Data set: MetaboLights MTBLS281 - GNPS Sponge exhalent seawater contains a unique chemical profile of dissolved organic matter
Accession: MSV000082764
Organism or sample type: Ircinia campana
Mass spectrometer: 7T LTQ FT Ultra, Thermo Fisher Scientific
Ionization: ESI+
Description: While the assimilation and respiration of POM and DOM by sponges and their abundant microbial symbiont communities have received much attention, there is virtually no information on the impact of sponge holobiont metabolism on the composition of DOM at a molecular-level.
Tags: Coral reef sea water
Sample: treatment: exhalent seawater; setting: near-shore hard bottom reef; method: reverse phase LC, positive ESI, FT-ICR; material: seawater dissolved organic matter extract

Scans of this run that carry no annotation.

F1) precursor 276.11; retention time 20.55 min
strong (>30%): 258.162 230.133
medium (5-30%): 261.119 259.129 248.265 240.143 234.251 233.278 232.169 231.115 218.031 202.110 199.153 173.183 168.126 148.111
weak (<5%): 257.296 134.104

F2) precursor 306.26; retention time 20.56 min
strong (>30%): 289.115 288.106
medium (5-30%): 279.107 278.050 274.058 270.184 265.975 264.130 263.025 262.182 261.126 260.139 246.154 236.277 222.852
weak (<5%): 239.178 204.084 189.124

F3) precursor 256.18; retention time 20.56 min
strong (>30%): 239.013 238.137 206.095 205.094 152.024 151.035
medium (5-30%): 237.203 228.109 221.173 203.133 200.162 182.117 150.094 149.084 147.109 117.042 108.901 95.110

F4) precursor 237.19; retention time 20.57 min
strong (>30%): 219.170
medium (5-30%): 220.084 209.182 201.209 195.214 191.208 181.147 177.141 164.997 163.188 147.021
weak (<5%): 205.062 193.109 179.220 178.186 158.908 151.118 139.089

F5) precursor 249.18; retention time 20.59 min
strong (>30%): 230.967
medium (5-30%): 232.016 221.043 216.794 213.070 207.047 205.122 203.189 193.029 189.180 187.163 175.211 147.129
weak (<5%): 179.220 177.072 165.071 159.092 145.099

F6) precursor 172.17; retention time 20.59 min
strong (>30%): 130.100 116.021
medium (5-30%): 154.128
weak (<5%): 144.101 111.960 89.975 88.949 60.046

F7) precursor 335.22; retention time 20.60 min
strong (>30%): 317.133 223.019
medium (5-30%): 299.270 289.084 148.971
weak (<5%): 318.114 281.220 275.155 263.167

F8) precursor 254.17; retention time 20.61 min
strong (>30%): 236.075 204.172 203.116
medium (5-30%): 235.106 197.051 192.245 191.190 182.129 181.036 164.203 163.114 149.971 149.135 148.121 147.030 135.045 121.007 106.961

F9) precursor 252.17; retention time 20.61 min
strong (>30%): 196.085 195.059 183.015 182.059
medium (5-30%): 235.073 234.053 206.031 201.069 192.142 181.032 138.943
weak (<5%): 216.227 202.187 191.145

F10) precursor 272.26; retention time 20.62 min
strong (>30%): 254.061 240.149
medium (5-30%): 255.076 244.199 230.217 228.089 227.131 226.021 216.194 213.113 212.080 211.190 208.072 184.198
weak (<5%): 244.959 235.987 193.139 136.048

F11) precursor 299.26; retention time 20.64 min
strong (>30%): 281.085 253.231 235.132
medium (5-30%): 282.134 271.178 263.132 257.241 254.088 243.078 239.160 229.189 217.195 211.177
weak (<5%): 236.990 225.123 223.124 213.128 157.064

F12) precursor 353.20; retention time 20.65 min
strong (>30%): 335.031
medium (5-30%): 336.328 334.185 317.121 308.204 307.216 299.331 293.226 289.181
weak (<5%): 326.327 325.298 309.281 296.189 275.325 260.215 239.213 203.169

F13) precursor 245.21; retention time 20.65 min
strong (>30%): 227.062 199.062
medium (5-30%): 230.273 228.069 217.202 208.893 203.118 201.073 189.148 187.030 186.207 185.034 175.069 171.117
weak (<5%): 200.033 191.159 173.039 135.077

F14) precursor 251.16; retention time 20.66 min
strong (>30%): 194.990
medium (5-30%): 233.066 182.061
weak (<5%): 205.054 191.059 138.936

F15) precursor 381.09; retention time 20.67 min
strong (>30%): 363.018
medium (5-30%): 362.294 345.108 335.191 254.057 253.076 235.027
weak (<5%): 363.824 279.015 266.942 261.108

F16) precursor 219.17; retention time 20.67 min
strong (>30%): 203.037
medium (5-30%): 201.039 191.034
weak (<5%): 177.048 175.196 163.095 161.066 158.993

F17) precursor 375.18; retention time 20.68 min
strong (>30%): 357.167 262.942
medium (5-30%): 356.189 339.240 331.268 329.202 315.100 311.078 247.214 114.987
weak (<5%): 358.264 343.350 330.011 317.167 303.158 295.092 275.094 248.859

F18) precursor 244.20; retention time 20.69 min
strong (>30%): 226.103
medium (5-30%): 226.928 216.159 208.069
weak (<5%): 197.985

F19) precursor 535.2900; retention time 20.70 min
strong (>30%): 517.135 499.213 373.268
medium (5-30%): 525.947 518.300 513.426 492.170 491.270 490.138 477.235 475.168 473.486 470.979 453.444 446.287 445.027 407.478 286.946

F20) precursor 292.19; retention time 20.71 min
strong (>30%): 274.079 219.067
medium (5-30%): 275.251 264.209 256.159 247.113 246.122 244.151
weak (<5%): 251.140 250.269 248.216 236.066 231.989 204.192

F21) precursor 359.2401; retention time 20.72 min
strong (>30%): 341.156 313.068
medium (5-30%): 342.205 340.321 326.694 323.255 318.221 317.066 314.216 299.208 295.247 287.237 281.159 261.037 231.207
weak (<5%): 322.202 247.203 185.112

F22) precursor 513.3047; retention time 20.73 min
strong (>30%): 495.110
medium (5-30%): 496.362 485.309 481.335 477.132 475.412 469.258 455.327 442.430 441.174 431.169 409.059 385.060 361.273 301.363 295.218 240.986 229.160

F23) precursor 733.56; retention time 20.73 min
strong (>30%): 715.180 689.495 675.260 671.925 629.088 614.007
medium (5-30%): 712.048 654.078 601.316 598.730 543.262 519.470 499.488 466.780 466.090 434.308 395.261 313.086

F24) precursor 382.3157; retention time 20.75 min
strong (>30%): 364.066 174.933
medium (5-30%): 368.167 365.180 347.076 346.383 340.236 336.978 336.261 321.950 319.172 307.365 296.103 295.226 279.050 236.165 209.146
weak (<5%): 306.229

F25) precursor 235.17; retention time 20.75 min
strong (>30%): 217.054 207.039 179.004 175.087 167.004 165.070
medium (5-30%): 218.049 205.965 193.009 190.982 189.147 173.101 151.188 133.119 123.005 120.991 108.961 69.025

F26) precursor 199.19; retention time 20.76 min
strong (>30%): 181.039 171.140 157.067
medium (5-30%): 184.157 182.151 156.113 155.085 153.168 139.031 124.906 122.094 111.116 99.996 98.029 96.909 93.998 82.997 80.890

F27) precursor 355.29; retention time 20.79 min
strong (>30%): 337.149 174.964 102.974
medium (5-30%): 337.988 319.169 314.010 313.239 310.261 309.186 281.180 175.852 103.887
weak (<5%): 327.355 296.283 295.121 228.033 227.247

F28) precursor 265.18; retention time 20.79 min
strong (>30%): 247.043 209.087 191.005 134.974
medium (5-30%): 237.071 223.163 219.162 215.102 207.140 163.178 151.165 148.990
weak (<5%): 205.110 185.041

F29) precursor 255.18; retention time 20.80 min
strong (>30%): 237.115 205.177 150.985
medium (5-30%): 219.184 203.116 198.932 185.049 166.975 164.972 163.022 149.062 137.048 135.051 123.013 120.983 116.855 108.928 94.940

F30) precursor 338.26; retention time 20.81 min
strong (>30%): 320.182
medium (5-30%): 321.135 306.143 302.129 297.084 294.327 292.273 278.335 274.131
weak (<5%): 296.247 295.115 293.061 282.333 280.214 279.244 265.962 244.212 193.873

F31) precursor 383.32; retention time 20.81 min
strong (>30%): 365.083
medium (5-30%): 366.422 355.101 351.187 347.256 341.320 339.170 337.044 329.205 323.117 293.313 275.252 175.983 175.047
weak (<5%): 342.388 338.064 319.892 319.214

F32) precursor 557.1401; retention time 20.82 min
strong (>30%): 539.990 539.088
medium (5-30%): 540.779 525.123 523.278 522.078 515.117 512.922 512.317 499.032 497.180 495.390 493.973 476.731 457.302 430.107 413.328 278.092

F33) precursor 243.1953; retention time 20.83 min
strong (>30%): 225.062
medium (5-30%): 207.057
weak (<5%): 189.096

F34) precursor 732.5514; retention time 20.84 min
strong (>30%): 715.019 713.988
medium (5-30%): 732.541 696.914 696.261 689.389 664.161 656.590 632.140 625.350 558.876 541.277 522.965 507.062 486.368 464.981 426.103 309.152

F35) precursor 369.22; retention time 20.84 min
strong (>30%): 351.094 333.241
medium (5-30%): 352.085 350.258 341.066 327.241 323.143 322.382 310.145 309.285 308.068 305.213 293.116 291.186 233.238 195.232
weak (<5%): 311.211 307.267

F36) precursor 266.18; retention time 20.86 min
strong (>30%): 248.091 210.068 209.064 192.020
medium (5-30%): 249.138 237.993 222.135 220.197 208.011 191.050 190.235 149.964 148.997 136.018 134.957
weak (<5%): 224.133 206.113 164.044

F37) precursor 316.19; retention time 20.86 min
strong (>30%): 298.013 232.047
medium (5-30%): 298.957 270.117 215.030 186.152
weak (<5%): 288.056 271.223

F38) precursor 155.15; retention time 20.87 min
strong (>30%): 137.031 113.906 72.920
medium (5-30%): 137.979 127.025 112.922 111.089 108.960 95.024
weak (<5%): 119.085 93.125

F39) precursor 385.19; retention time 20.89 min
strong (>30%): 367.054 349.026
medium (5-30%): 331.101 277.160
weak (<5%): 325.328 295.159

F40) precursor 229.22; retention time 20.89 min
strong (>30%): 211.090
medium (5-30%): 212.086 201.175 193.134 187.182 185.085 183.113 169.012 151.074
weak (<5%): 197.123 170.131 146.998 144.948 129.147 110.995

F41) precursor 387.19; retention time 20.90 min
strong (>30%): 369.043 351.099
medium (5-30%): 341.123 333.222 331.140 313.146 277.338
weak (<5%): 343.212 271.335

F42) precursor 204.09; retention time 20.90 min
strong (>30%): 186.029 167.932 125.953
medium (5-30%): 189.163 187.090 176.138 161.967 144.157 137.992 134.036
weak (<5%): 174.995 163.110 158.129 148.197 133.073

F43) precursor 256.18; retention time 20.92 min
strong (>30%): 206.138 205.156 152.134 151.079
medium (5-30%): 238.076 198.993 185.026 165.169 163.002 150.087 149.062 136.020 135.065 121.067 116.893 112.962 108.975 94.975

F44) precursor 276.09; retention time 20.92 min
strong (>30%): 258.145
medium (5-30%): 261.264 259.190 257.210 248.220 247.243 241.178 240.297 239.227 234.081 233.204 231.937 230.180 216.022 204.845 201.086 198.089 186.143

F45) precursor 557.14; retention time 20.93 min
strong (>30%): 539.012
medium (5-30%): 538.119 524.717 521.084 513.250 512.180 511.053 474.996 452.435 429.121 412.380 411.856 411.248
weak (<5%): 493.784 473.444 430.276 393.072 390.655

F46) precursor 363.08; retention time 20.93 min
strong (>30%): 345.150 344.211 235.042
medium (5-30%): 346.063 327.153 319.016 317.105 305.371 299.272 236.129 230.104 218.158 217.092 155.053
weak (<5%): 309.284 306.944 207.189 120.965

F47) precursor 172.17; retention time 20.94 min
strong (>30%): 130.098 115.978
medium (5-30%): 154.147
weak (<5%): 154.950 89.861 88.929 59.909

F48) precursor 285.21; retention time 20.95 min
strong (>30%): 267.139
medium (5-30%): 253.048 249.133 239.105 227.244 225.164
weak (<5%): 268.119 257.110 243.184 235.147 229.220 208.974 199.070 189.165

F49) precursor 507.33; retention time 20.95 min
strong (>30%): 489.082 255.215
medium (5-30%): 488.401 479.159 471.006 459.242 451.002 380.061 379.227 361.003 335.016 293.069 253.162
weak (<5%): 490.022 474.906 463.683 461.123 434.796

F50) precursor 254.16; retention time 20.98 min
strong (>30%): 236.048 204.105
medium (5-30%): 226.096 212.239 203.125 202.196 178.161 176.163 164.064 162.056 150.125 149.090 148.029 147.048 136.112 133.131 102.074 100.878

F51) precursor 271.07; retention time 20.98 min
strong (>30%): 253.089 235.203 152.887
medium (5-30%): 254.201 252.159 243.147 229.251 225.216 217.053 215.179 211.102 199.226 193.009 190.953 181.101 157.111 145.140 131.003

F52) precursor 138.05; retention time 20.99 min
strong (>30%): 120.989 110.029 96.931 95.952
medium (5-30%): 120.026 109.115 94.867 82.076 68.923 67.032
weak (<5%): 111.058

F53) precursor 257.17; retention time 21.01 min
strong (>30%): 239.092 206.187 205.180 151.078
medium (5-30%): 240.197 211.132 207.206 201.026 183.002 166.011 165.137 152.044 149.971 149.059 137.098 135.064 108.993 95.095

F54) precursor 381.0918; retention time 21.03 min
strong (>30%): 362.990
medium (5-30%): 345.044 334.969 308.935 306.853 279.069 254.197 235.030 189.118 179.210
weak (<5%): 316.876 253.064 217.171 119.075

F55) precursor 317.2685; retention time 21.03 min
strong (>30%): 299.142 281.107
medium (5-30%): 300.143 273.112 271.075 260.953 257.109 243.241 229.126 175.012
weak (<5%): 272.086

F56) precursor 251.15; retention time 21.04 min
strong (>30%): 233.100 205.036 200.077 190.964
medium (5-30%): 234.108 223.069 215.165 209.239 201.135 199.217 195.025 193.053 181.035 178.979 177.030 163.002 145.075 123.057

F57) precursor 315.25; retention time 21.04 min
strong (>30%): 297.079
medium (5-30%): 298.255 287.155 279.134 271.190 269.226 259.116 241.125
weak (<5%): 283.030 255.252 253.108 250.999 245.136 243.177 231.154 225.051 199.177 157.201

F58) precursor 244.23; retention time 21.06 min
strong (>30%): 227.176 226.036
medium (5-30%): 216.129 208.142 202.019
weak (<5%): 200.171

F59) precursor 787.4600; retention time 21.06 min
strong (>30%): 768.989 751.333 743.281 731.584 659.546
medium (5-30%): 769.817 727.183 725.661 714.905 672.103 667.489 621.592 553.577 361.005 341.254 301.342 295.102 261.031

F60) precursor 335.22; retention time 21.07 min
strong (>30%): 317.119
medium (5-30%): 318.099 307.166 299.228 291.214 289.168 275.055 271.166 223.078
weak (<5%): 303.119 277.268 274.203 273.099 247.041 245.174 243.274 175.186 149.118
